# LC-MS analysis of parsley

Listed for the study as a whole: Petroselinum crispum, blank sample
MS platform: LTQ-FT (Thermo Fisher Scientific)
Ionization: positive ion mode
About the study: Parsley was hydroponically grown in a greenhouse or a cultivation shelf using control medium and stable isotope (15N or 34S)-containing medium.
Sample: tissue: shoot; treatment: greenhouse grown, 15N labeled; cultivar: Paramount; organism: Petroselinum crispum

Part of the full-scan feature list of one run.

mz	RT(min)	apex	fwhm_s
789.3085	9.61	2.5e4	25
526.1980	9.61	2.1e4	10
213.0181	9.64	9.5e4	26
442.0260	9.64	5.6e4	7
381.0584	9.64	4.0e4	11
315.7332	9.64	2.7e4	12
218.9835	9.64	2.2e4	31
424.9546	9.64	2.2e4	24
850.0381	9.67	5.1e4	12
334.8703	9.67	3.4e4	13
650.0613	9.70	1.1e5	10
613.9483	9.70	8.5e4	11
266.0161	9.70	6.5e4	20
581.6471	9.70	4.6e4	24
394.9730	9.70	3.9e4	44
650.0750	9.70	3.7e4	18
283.0258	9.70	3.5e4	31
243.0004	9.70	2.9e4	23
581.6158	9.73	1.0e5	16
409.2851	9.73	4.7e4	20
423.9545	9.73	4.3e4	40
789.3266	9.73	4.1e4	11
243.9971	9.73	3.3e4	33
381.0617	9.73	3.3e4	31
259.9744	9.73	2.9e4	22
190.0015	9.73	2.6e4	18
425.0278	9.73	2.4e4	9
1381.2902	9.75	9.3e4	27
736.7090	9.75	7.5e4	33
690.6659	9.75	7.5e4	37
1105.0378	9.75	6.3e4	17
552.5393	9.75	6.2e4	22
151.0347	9.75	5.4e4	12
1004.5919	9.75	4.2e4	15
502.3089	9.75	3.6e4	39
282.9904	9.75	3.4e4	16
920.8779	9.75	3.3e4	7
424.9555	9.75	2.2e4	14
650.0389	9.78	1.0e5	42
480.4693	9.78	8.1e4	35
613.9280	9.78	8.1e4	37
197.0407	9.78	7.7e4	39
467.9266	9.78	3.2e4	33
480.4579	9.78	2.5e4	11
356.4787	9.78	2.4e4	46
439.9319	9.81	5.1e4	44
409.2954	9.81	4.5e4	25
169.0453	9.81	2.8e4	33
425.0374	9.81	2.5e4	14
552.5082	9.84	7.5e4	11
243.9965	9.84	3.5e4	22
369.9240	9.84	3.3e4	11
425.9517	9.84	3.0e4	33
169.0458	9.84	3.0e4	31
613.9385	9.87	1.1e5	20
480.4798	9.87	9.6e4	7
690.6780	9.87	9.3e4	20
151.0348	9.87	6.8e4	22
197.0399	9.87	6.7e4	27
409.2995	9.87	5.6e4	13
502.3159	9.87	5.1e4	12
789.3388	9.87	4.9e4	21
1227.8338	9.87	4.2e4	17
334.8811	9.87	4.0e4	22
190.0021	9.87	3.7e4	22
381.0721	9.87	3.6e4	13
442.0449	9.87	3.4e4	15
239.9661	9.87	2.8e4	35
315.7451	9.87	2.7e4	16
613.8620	9.87	2.5e4	20
736.7227	9.90	9.0e4	22
552.5456	9.90	8.5e4	31
267.0130	9.90	7.0e4	44
442.0394	9.90	6.3e4	16
409.2899	9.90	4.9e4	37
381.0672	9.90	3.8e4	21
356.4875	9.90	3.5e4	18
334.8775	9.90	3.2e4	27
315.7405	9.90	2.2e4	29
480.4753	9.93	8.5e4	31
1105.0553	9.93	7.9e4	17
192.0618	9.93	7.1e4	31
266.0164	9.93	6.8e4	11
483.9045	9.93	5.6e4	20
208.0391	9.93	4.5e4	13
442.0319	9.93	3.9e4	17
234.9611	9.93	3.1e4	29
239.9666	9.93	3.1e4	11
442.0256	9.96	7.0e4	17
296.9705	9.96	7.0e4	13
356.4735	9.96	5.6e4	15
334.8688	9.96	4.5e4	15
167.0124	9.96	4.4e4	27
151.0353	9.96	4.1e4	15
499.8817	9.96	3.7e4	17
185.0229	9.96	3.4e4	35
371.9566	9.96	3.1e4	13
273.9547	9.96	2.6e4	15
447.4271	9.96	2.2e4	13
480.4610	10.00	1.1e5	17
